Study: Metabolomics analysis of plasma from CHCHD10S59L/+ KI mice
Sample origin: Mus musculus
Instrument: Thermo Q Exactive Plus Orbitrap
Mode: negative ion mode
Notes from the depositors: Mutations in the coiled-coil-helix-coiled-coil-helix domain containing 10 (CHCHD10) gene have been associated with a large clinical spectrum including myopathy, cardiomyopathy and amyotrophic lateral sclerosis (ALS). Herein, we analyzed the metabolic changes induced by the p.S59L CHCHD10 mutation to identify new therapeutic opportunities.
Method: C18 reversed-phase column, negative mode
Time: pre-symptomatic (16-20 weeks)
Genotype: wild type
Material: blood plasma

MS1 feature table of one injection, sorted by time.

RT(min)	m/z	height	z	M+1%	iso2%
1.11	151.017	1.4e5	-	-	-
1.11	284.891	1.2e5	-	-	-
1.11	131.045	1.1e5	-	-	-
1.11	162.893	1.1e5	-	-	-
1.11	401.954	5.6e5	-	-	-
1.11	207.931	2.6e5	-	-	-
1.11	222.830	2.3e5	-	-	-
1.11	450.894	1.8e5	-	-	-
1.11	224.827	1.7e5	-	-	-
1.11	175.072	1.1e5	-	-	-
1.12	453.923	4.6e5	-	-	-
1.12	412.991	3.8e5	-	-	-
1.12	451.925	3.5e5	-	-	-
1.12	411.043	3.0e5	-	-	-
1.12	575.146	2.1e5	-	-	-
1.12	255.060	2.0e5	-	-	-
1.12	329.030	1.9e5	-	-	-
1.12	672.063	5.3e5	-	-	-
1.12	606.076	2.7e5	-	-	-
1.12	320.867	2.7e5	-	-	-
1.12	381.968	2.7e5	-	-	-
1.12	322.864	2.1e5	-	-	-
1.12	441.925	1.5e5	-	-	-
1.13	687.003	5.3e5	-	-	-
1.13	179.055	5.0e5	-	-	-
1.13	607.132	2.2e5	-	-	-
1.13	122.975	6.2e5	-	-	-
1.13	348.999	5.5e5	-	-	-
1.13	426.986	3.9e5	-	-	-
1.13	289.068	3.2e5	-	-	-
1.13	692.006	3.1e5	-	-	-
1.13	173.008	2.7e5	-	-	-
1.14	104.927	7.2e5	-	-	-
1.14	259.950	6.2e5	-	-	-
1.14	786.975	3.4e5	-	-	-
1.14	138.889	3.3e5	-	-	-
1.14	87.924	2.1e5	-	-	-
1.14	86.022	1.8e5	-	-	-
1.14	521.103	1.7e5	-	-	-
1.14	553.165	3.7e5	-	-	-
1.14	333.004	3.4e5	-	-	-
1.14	225.061	2.8e5	-	-	-
1.15	138.970	6.3e5	-	-	-
1.15	117.918	5.0e5	-	-	-
1.15	659.072	3.2e5	-	-	-
1.15	126.904	2.5e5	-	-	-
1.15	415.067	6.2e5	-	-	-
1.15	387.072	4.5e5	-	-	-
1.15	234.081	4.1e5	-	-	-
1.15	551.149	3.6e5	-	-	-
1.15	88.038	7.8e5	-	-	-
1.15	113.925	7.0e5	-	-	-
1.15	239.077	6.5e5	-	-	-
1.15	118.997	3.7e5	-	-	-
1.15	189.088	2.7e5	-	-	-
1.16	180.981	5.3e5	-	-	-
1.16	632.092	4.4e5	-	-	-
1.16	249.025	3.6e5	-	-	-
1.16	635.094	3.0e5	-	-	-
1.16	153.997	1.8e5	-	-	-
1.17	165.040	7.1e5	-	-	-
1.17	219.014	5.0e5	-	-	-
1.17	291.478	4.5e5	-	-	-
1.17	209.030	4.0e5	-	-	-
1.17	131.034	3.5e5	-	-	-
1.17	86.023	3.0e5	-	-	-
1.18	445.097	5.8e5	-	-	-
1.18	111.008	3.3e5	-	-	-
1.18	161.028	2.7e5	-	-	-
1.19	190.035	6.5e5	-	-	-
1.19	226.976	4.3e5	-	-	-
1.19	177.040	4.0e5	-	-	-
1.19	418.964	4.0e5	-	-	-
1.19	221.030	3.7e5	-	-	-
1.19	88.987	3.1e5	-	-	-
1.19	87.030	2.8e5	-	-	-
1.19	103.002	4.6e5	-	-	-
1.19	290.691	5.2e5	-	-	-
1.19	113.023	3.7e5	-	-	-
1.20	291.475	5.9e5	-	-	-
1.20	233.030	4.4e5	-	-	-
1.21	72.992	3.3e5	-	-	-
1.22	86.023	4.5e5	-	-	-
1.22	59.011	3.9e5	-	-	-
1.22	586.182	3.8e5	-	-	-
1.22	71.012	3.8e5	-	-	-
1.22	72.896	3.2e5	-	-	-
1.23	221.012	5.2e5	-	-	-
1.23	291.731	4.0e5	-	-	-
1.23	78.971	2.4e5	-	-	-
1.24	187.072	7.9e5	-	-	-
1.24	145.097	5.4e5	-	-	-
1.24	418.963	5.0e5	-	-	-
1.24	58.003	4.1e5	-	-	-
1.25	459.067	3.8e5	-	-	-
1.25	243.968	3.7e5	-	-	-
1.25	171.077	3.4e5	-	-	-
1.25	285.074	7.7e5	-	-	-
1.25	290.689	5.1e5	-	-	-
1.25	110.975	4.7e5	-	-	-
1.25	58.004	3.9e5	-	-	-
1.26	640.097	6.4e5	-	-	-
1.27	165.040	4.1e5	-	-	-
1.27	87.031	3.8e5	-	-	-
1.27	274.077	7.3e5	-	-	-
1.27	59.012	3.6e5	-	-	-
1.28	291.477	5.2e5	-	-	-
1.28	416.962	4.0e5	-	-	-
1.28	632.093	4.1e5	-	-	-
1.28	184.985	2.9e5	-	-	-
1.28	78.958	2.1e5	-	-	-
1.28	75.115	1.6e5	-	-	-
1.30	147.029	6.4e5	-	-	-
1.30	390.055	5.1e5	-	-	-
1.30	203.067	3.6e5	-	-	-
1.30	113.023	3.6e5	-	-	-
1.30	229.083	2.6e5	-	-	-
1.30	118.926	2.1e5	-	-	-
1.31	86.023	4.6e5	-	-	-
1.31	117.018	3.1e5	-	-	-
1.31	209.030	2.7e5	-	-	-
1.32	622.133	3.1e5	-	-	-
1.32	132.029	2.9e5	-	-	-
1.32	174.040	6.2e5	-	-	-
1.32	143.082	5.5e5	-	-	-
1.32	418.964	4.5e5	-	-	-
1.32	184.985	2.4e5	-	-	-
1.32	177.040	5.2e5	-	-	-
1.32	133.923	3.6e5	-	-	-
1.32	167.020	2.3e5	-	-	-
1.33	608.091	4.1e5	-	-	-
1.34	117.918	3.8e5	-	-	-
1.34	415.963	3.1e5	-	-	-
1.35	290.691	3.5e5	-	-	-
1.35	78.958	2.4e5	-	-	-
1.35	632.092	4.2e5	-	-	-
1.35	394.012	3.6e5	-	-	-
1.36	86.023	3.0e5	-	-	-
1.36	291.731	1.8e5	-	-	-
1.37	190.035	2.5e5	-	-	-
1.37	225.061	2.4e5	-	-	-
1.38	628.094	2.9e5	-	-	-
1.38	88.039	5.3e5	-	-	-
1.38	61.987	2.9e5	-	-	-
1.38	416.963	2.8e5	-	-	-
1.38	145.923	1.8e5	-	-	-
1.39	658.069	7.5e5	-	-	-
1.39	687.003	4.8e5	-	-	-
1.39	88.987	4.2e5	-	-	-
1.39	78.958	2.6e5	-	-	-
1.39	233.030	2.4e5	-	-	-
1.39	642.093	2.1e5	-	-	-
1.39	343.825	2.0e5	-	-	-
1.39	67.273	1.4e5	-	-	-
1.39	226.976	2.1e5	-	-	-
1.40	290.693	2.3e5	-	-	-
1.40	115.039	2.0e5	-	-	-
1.40	141.018	1.3e5	-	-	-
1.40	353.996	3.1e5	-	-	-
1.40	291.212	6.4e5	-	-	-
1.40	579.084	4.6e5	-	-	-
1.40	259.058	1.5e5	-	-	-
1.41	691.003	3.0e5	-	-	-
1.41	85.028	3.6e5	-	-	-
1.41	674.042	3.1e5	-	-	-
1.41	483.111	2.9e5	-	-	-
1.42	88.039	3.8e5	-	-	-
1.42	412.965	1.9e5	-	-	-
1.42	420.965	1.4e5	-	-	-
1.43	692.006	3.0e5	-	-	-
1.43	447.959	3.6e5	-	-	-
1.43	344.164	1.7e5	-	-	-
1.43	171.077	1.5e5	-	-	-
1.44	345.964	3.2e5	-	-	-
1.44	58.302	1.7e5	-	-	-
1.44	58.004	1.6e5	-	-	-
1.44	67.274	1.6e5	-	-	-
1.44	505.093	1.4e5	-	-	-
1.44	373.009	4.7e5	-	-	-
1.44	100.925	1.3e5	-	-	-
1.45	691.059	3.2e5	-	-	-
1.45	685.003	1.3e5	-	-	-
1.45	347.059	2.9e5	-	-	-
1.45	173.081	1.4e5	-	-	-
1.46	111.019	2.7e5	-	-	-
1.46	329.031	3.9e5	-	-	-
1.46	314.070	2.7e5	-	-	-
1.46	132.899	2.4e5	-	-	-
1.46	78.971	2.3e5	-	-	-
1.46	227.983	1.2e5	-	-	-
1.47	181.070	1.4e5	-	-	-
1.47	271.004	1.2e5	-	-	-
1.47	184.954	6.9e5	-	-	-
1.47	289.937	2.3e5	-	-	-
1.47	659.072	1.8e5	-	-	-
1.47	173.056	1.5e5	-	-	-
1.47	141.066	1.5e5	-	-	-
1.47	350.997	1.1e5	-	-	-
1.48	216.070	3.4e5	-	-	-
1.48	141.018	1.3e5	-	-	-
1.48	219.014	1.2e5	-	-	-
1.48	235.082	1.1e5	-	-	-
1.48	648.088	3.7e5	-	-	-
1.48	393.008	3.3e5	-	-	-
1.48	290.955	2.2e5	-	-	-
1.48	547.151	1.7e5	-	-	-
1.48	701.002	1.6e5	-	-	-
1.48	351.057	4.8e5	-	-	-
1.49	412.965	1.5e5	-	-	-
1.49	307.079	1.2e5	-	-	-
1.49	157.900	4.1e5	-	-	-
1.49	231.062	3.2e5	-	-	-
1.49	650.088	2.4e5	-	-	-
1.49	699.003	2.3e5	-	-	-
1.49	273.966	1.2e5	-	-	-
1.49	631.996	1.1e5	-	-	-
1.49	249.500	1.1e5	-	-	-
1.50	87.007	7.9e5	-	-	-
1.50	101.023	5.6e5	-	-	-
1.50	458.110	3.0e5	-	-	-
1.50	333.004	2.7e5	-	-	-
1.50	143.034	2.5e5	-	-	-
1.50	694.003	1.6e5	-	-	-
1.50	393.014	2.7e5	-	-	-
1.50	72.992	2.2e5	-	-	-
1.50	260.042	1.4e5	-	-	-
1.51	649.085	5.3e5	-	-	-
1.51	273.990	1.2e5	-	-	-
1.51	412.991	1.1e5	-	-	-
1.51	299.994	1.1e5	-	-	-
1.51	118.926	4.2e5	-	-	-
1.51	348.007	1.9e5	-	-	-
1.51	88.039	1.1e5	-	-	-
1.52	348.999	6.5e5	-	-	-
1.52	701.996	2.1e5	1	39	-
1.52	444.923	1.7e5	-	-	-
1.52	497.920	1.6e5	-	-	-
1.52	100.932	1.5e5	-	-	-
1.52	137.891	1.5e5	-	-	-
1.52	344.165	1.3e5	-	-	-
1.52	420.965	1.1e5	-	-	-
1.52	411.983	2.7e5	-	-	-
1.52	247.057	2.3e5	-	-	-
1.52	145.923	2.1e5	-	-	-
1.52	231.015	1.8e5	-	-	-
1.52	190.035	1.4e5	-	-	-
1.52	379.972	1.2e5	-	-	-
1.53	698.000	5.2e5	-	-	-
1.53	699.998	3.0e5	-	-	-
1.53	216.853	2.9e5	-	-	-
1.53	630.993	2.8e5	-	-	-
1.53	587.083	1.4e5	-	-	-
1.54	255.060	1.8e5	-	-	-
1.54	358.994	1.7e5	-	-	-
1.54	493.922	1.1e5	-	-	-
1.54	265.944	1.1e5	-	-	-
1.54	118.926	4.4e5	-	-	-
1.54	310.097	1.3e5	-	-	-
1.54	454.921	1.1e5	-	-	-
1.54	99.924	7.3e5	-	-	-
1.54	193.839	3.4e5	-	-	-
1.54	288.998	1.1e5	-	-	-
1.55	116.034	3.8e5	-	-	-
1.55	374.979	1.8e5	-	-	-
1.55	680.003	1.6e5	-	-	-
1.55	499.917	1.1e5	-	-	-
1.55	443.921	5.9e5	-	-	-
1.55	130.086	2.9e5	-	-	-
1.55	491.926	2.2e5	-	-	-
1.55	283.995	2.1e5	-	-	-
1.56	352.014	2.3e5	-	-	-
1.56	452.923	1.4e5	-	-	-
1.56	343.828	1.2e5	-	-	-
1.56	191.056	1.4e5	-	-	-
1.56	87.924	1.1e5	-	-	-
1.57	191.842	2.3e5	-	-	-
1.57	199.072	1.7e5	-	-	-
1.57	195.837	1.2e5	-	-	-
1.57	710.980	1.2e5	-	-	-
1.57	381.006	2.7e5	-	-	-
1.57	714.010	2.0e5	-	-	-
1.58	331.996	4.0e5	-	-	-
1.58	174.828	3.9e5	-	-	-
1.58	473.953	1.6e5	-	-	-
1.58	176.825	1.5e5	-	-	-
1.58	305.099	1.2e5	-	-	-
1.58	458.928	1.8e5	-	-	-
1.58	175.072	5.9e5	-	-	-
1.58	217.046	1.6e5	-	-	-
1.59	145.013	3.7e5	-	-	-
1.60	119.034	5.1e5	-	-	-
1.60	115.003	4.0e5	-	-	-
1.60	133.050	2.2e5	-	-	-
1.60	299.969	1.1e5	-	-	-
1.61	371.001	5.8e5	-	-	-
1.61	118.926	4.5e5	-	-	-
1.62	351.016	2.0e5	-	-	-
1.62	130.050	1.2e5	-	-	-
1.62	323.029	3.1e5	-	-	-
1.62	196.022	1.5e5	-	-	-
1.62	244.963	1.5e5	-	-	-
1.62	169.061	1.4e5	-	-	-
1.62	355.007	1.1e5	-	-	-
1.62	288.877	6.1e5	1	9	91
1.62	272.958	3.7e5	-	-	-
1.62	292.872	1.9e5	-	-	-
1.62	246.935	1.3e5	-	-	-
1.63	157.061	3.6e5	-	-	-
1.63	219.077	1.6e5	-	-	-
1.63	321.967	1.6e5	-	-	-
1.63	228.960	1.1e5	-	-	-
1.63	99.925	7.4e5	-	-	-
1.63	354.013	2.5e5	-	-	-
1.64	118.932	1.5e5	-	-	-
1.64	118.926	4.2e5	-	-	-
1.64	275.010	4.0e5	-	-	-
1.64	358.047	2.1e5	-	-	-
1.64	546.012	1.7e5	-	-	-
1.64	153.868	1.7e5	-	-	-
1.65	321.016	1.5e5	-	-	-
1.66	130.086	5.5e5	-	-	-
1.66	73.028	5.3e5	-	-	-
1.66	216.944	4.7e5	-	-	-
1.66	200.971	1.1e5	-	-	-
1.66	326.972	1.1e5	-	-	-
1.66	261.942	4.7e5	-	-	-
1.66	99.007	2.5e5	-	-	-
1.66	251.913	1.4e5	-	-	-
1.66	155.865	1.3e5	-	-	-
1.66	199.941	1.1e5	-	-	-
1.66	254.982	6.2e5	1	9	8
1.66	199.805	5.7e5	-	-	-
1.66	279.858	2.4e5	-	-	-
1.66	358.011	1.3e5	-	-	-
1.67	277.861	2.7e5	-	-	-
1.67	243.881	2.3e5	-	-	-
1.67	278.018	1.2e5	-	-	-
1.67	164.895	1.1e5	-	-	-
1.68	157.061	3.1e5	-	-	-
1.68	233.947	2.4e5	-	-	-
1.68	390.989	1.3e5	-	-	-
1.69	175.024	1.9e5	-	-	-
1.69	118.932	1.5e5	-	-	-
1.70	185.056	3.7e5	-	-	-
1.71	99.925	6.9e5	-	-	-
1.71	78.958	2.1e5	-	-	-
1.72	439.928	1.5e5	-	-	-
1.72	119.034	5.1e5	-	-	-
1.72	259.816	1.6e5	-	-	-
1.72	201.802	1.5e5	-	-	-
1.72	199.899	1.4e5	-	-	-
1.72	186.040	1.1e5	-	-	-
1.73	118.926	4.0e5	1	7	-
1.73	356.007	3.2e5	-	-	-
1.73	235.072	1.5e5	-	-	-
1.74	295.005	1.5e5	-	-	-
1.75	160.841	2.1e5	-	-	-
1.75	371.012	1.2e5	-	-	-
1.76	90.932	2.6e5	-	-	-
1.76	123.901	1.6e5	-	-	-
1.76	157.862	2.9e5	-	-	-
1.76	241.892	1.7e5	-	-	-
1.76	118.932	1.6e5	-	-	-
1.77	387.115	4.7e5	-	-	-
1.77	356.112	1.5e5	-	-	-
1.77	341.109	1.4e5	-	-	-
1.77	113.925	2.5e5	-	-	-
1.77	188.056	2.1e5	-	-	-
1.78	178.017	3.4e5	-	-	-
1.78	309.857	1.5e5	-	-	-
1.78	342.825	1.2e5	-	-	-
1.79	233.931	3.1e5	-	-	-
1.79	290.089	2.6e5	-	-	-
1.80	160.892	1.7e5	-	-	-
1.82	352.854	5.9e5	-	-	-
1.82	118.932	1.6e5	-	-	-
1.83	205.839	6.8e5	-	-	-
1.83	99.925	6.4e5	-	-	-
1.83	261.851	4.3e5	-	-	-
1.83	362.051	3.2e5	1	16	-
1.83	147.029	1.5e5	-	-	-
1.83	158.892	1.1e5	-	-	-
1.83	163.941	2.6e5	-	-	-
1.83	156.894	1.8e5	-	-	-
1.84	118.926	4.1e5	-	-	-
1.84	197.902	3.4e5	-	-	-
1.84	342.120	2.2e5	1	24	-
1.84	125.872	1.2e5	-	-	-
1.84	243.062	7.3e5	-	-	-
1.84	289.068	1.6e5	-	-	-
1.85	279.039	1.1e5	-	-	-
1.85	118.932	1.3e5	-	-	-
1.88	113.925	3.0e5	-	-	-
1.88	426.023	1.5e5	-	-	-
1.89	208.935	1.1e5	-	-	-
1.90	245.967	1.2e5	-	-	-
1.91	237.934	3.8e5	-	-	-
1.91	364.890	1.3e5	-	-	-
1.91	171.027	1.7e5	-	-	-
1.91	259.999	1.5e5	-	-	-
